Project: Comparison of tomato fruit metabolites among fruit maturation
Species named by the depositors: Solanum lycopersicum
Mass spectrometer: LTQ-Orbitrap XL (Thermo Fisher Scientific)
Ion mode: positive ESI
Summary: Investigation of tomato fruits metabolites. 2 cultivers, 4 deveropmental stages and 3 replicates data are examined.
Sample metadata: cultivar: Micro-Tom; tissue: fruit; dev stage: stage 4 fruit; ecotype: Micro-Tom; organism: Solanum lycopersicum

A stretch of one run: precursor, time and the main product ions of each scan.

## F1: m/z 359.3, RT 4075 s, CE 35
very strong [> 50 %]: m/z 340.9

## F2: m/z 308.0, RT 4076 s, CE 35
very strong [> 50 %]: m/z 272.0 / 289.8
strong [20–50 %]: m/z 265.8 / 280.8

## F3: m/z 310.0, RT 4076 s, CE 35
very strong [> 50 %]: m/z 309.6
weak [≤ 5 %]: m/z 219.8 / 268.2 / 273.9 / 274.9 / 281.7 / 289.1 / 291.7 / 293.1

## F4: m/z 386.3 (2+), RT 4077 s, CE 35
very strong [> 50 %]: m/z 386.5
medium [5–20 %]: m/z 405.1 / 406.0 / 430.8
weak [≤ 5 %]: m/z 367.5 / 387.8 / 388.9 / 412.7 / 486.8 / 503.8

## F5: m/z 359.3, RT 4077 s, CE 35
very strong [> 50 %]: m/z 340.8

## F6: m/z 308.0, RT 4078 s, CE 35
very strong [> 50 %]: m/z 307.6
weak [≤ 5 %]: m/z 199.2 / 281.0 / 287.3

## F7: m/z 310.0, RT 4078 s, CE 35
very strong [> 50 %]: m/z 309.6
weak [≤ 5 %]: m/z 127.9 / 264.1 / 281.9 / 282.8 / 288.9 / 291.8 / 292.9 / 293.9 / 300.3

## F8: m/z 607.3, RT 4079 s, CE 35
very strong [> 50 %]: m/z 606.9

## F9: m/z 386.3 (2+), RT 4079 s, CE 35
very strong [> 50 %]: m/z 386.5
medium [5–20 %]: m/z 406.0
weak [≤ 5 %]: m/z 367.8 / 368.7 / 388.2 / 405.4 / 430.8 / 486.7 / 503.7

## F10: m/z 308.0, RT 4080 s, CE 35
very strong [> 50 %]: m/z 265.9
strong [20–50 %]: m/z 271.3 / 280.7 / 305.9

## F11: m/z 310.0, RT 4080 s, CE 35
very strong [> 50 %]: m/z 292.9
strong [20–50 %]: m/z 282.7 / 289.1 / 291.7
medium [5–20 %]: m/z 239.9

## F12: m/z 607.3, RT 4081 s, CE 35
very strong [> 50 %]: m/z 606.9

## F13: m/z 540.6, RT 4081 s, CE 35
very strong [> 50 %]: m/z 534.6
weak [≤ 5 %]: m/z 522.9 / 523.8 / 541.0

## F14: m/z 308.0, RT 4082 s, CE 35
very strong [> 50 %]: m/z 280.7 / 291.0
strong [20–50 %]: m/z 254.7 / 290.1

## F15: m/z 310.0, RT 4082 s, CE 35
very strong [> 50 %]: m/z 309.6
weak [≤ 5 %]: m/z 250.9 / 252.9 / 254.1 / 281.7 / 291.0 / 292.1 / 292.9

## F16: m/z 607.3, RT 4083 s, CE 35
very strong [> 50 %]: m/z 606.8

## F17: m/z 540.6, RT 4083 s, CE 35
very strong [> 50 %]: m/z 534.6
weak [≤ 5 %]: m/z 522.8 / 535.4 / 540.9

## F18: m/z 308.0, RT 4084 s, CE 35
very strong [> 50 %]: m/z 289.9 / 290.9
strong [20–50 %]: m/z 229.9

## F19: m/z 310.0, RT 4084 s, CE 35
very strong [> 50 %]: m/z 309.6
weak [≤ 5 %]: m/z 268.9 / 275.1 / 281.9 / 288.8 / 292.9

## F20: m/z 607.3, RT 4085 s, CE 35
very strong [> 50 %]: m/z 606.9

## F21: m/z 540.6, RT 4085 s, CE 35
very strong [> 50 %]: m/z 534.6
weak [≤ 5 %]: m/z 522.7

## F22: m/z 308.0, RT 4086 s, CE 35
very strong [> 50 %]: m/z 280.7
strong [20–50 %]: m/z 290.0 / 290.7
medium [5–20 %]: m/z 247.8 / 289.3

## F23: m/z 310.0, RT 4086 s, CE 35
very strong [> 50 %]: m/z 309.6
weak [≤ 5 %]: m/z 209.0 / 210.0 / 211.0 / 250.8 / 276.9 / 281.1 / 291.7 / 293.0 / 300.9

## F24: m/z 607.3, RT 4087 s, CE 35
very strong [> 50 %]: m/z 606.9

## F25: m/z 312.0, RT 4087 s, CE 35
very strong [> 50 %]: m/z 311.6
weak [≤ 5 %]: m/z 193.8 / 196.9 / 270.7 / 294.8

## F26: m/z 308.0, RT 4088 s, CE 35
very strong [> 50 %]: m/z 289.8
strong [20–50 %]: m/z 239.1 / 279.7
medium [5–20 %]: m/z 270.0

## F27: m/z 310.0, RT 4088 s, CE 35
very strong [> 50 %]: m/z 291.0 / 292.8
strong [20–50 %]: m/z 291.8
medium [5–20 %]: m/z 244.0 / 308.0

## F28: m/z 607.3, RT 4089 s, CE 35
very strong [> 50 %]: m/z 606.8

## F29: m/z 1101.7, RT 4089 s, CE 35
very strong [> 50 %]: m/z 664.9 / 665.9 / 1044.0 / 1084.2
medium [5–20 %]: m/z 484.8 / 646.9 / 648.0 / 892.2 / 893.1 / 970.9

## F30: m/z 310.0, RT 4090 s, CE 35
very strong [> 50 %]: m/z 309.6
weak [≤ 5 %]: m/z 253.9 / 274.8 / 281.8 / 282.9 / 289.3 / 292.8
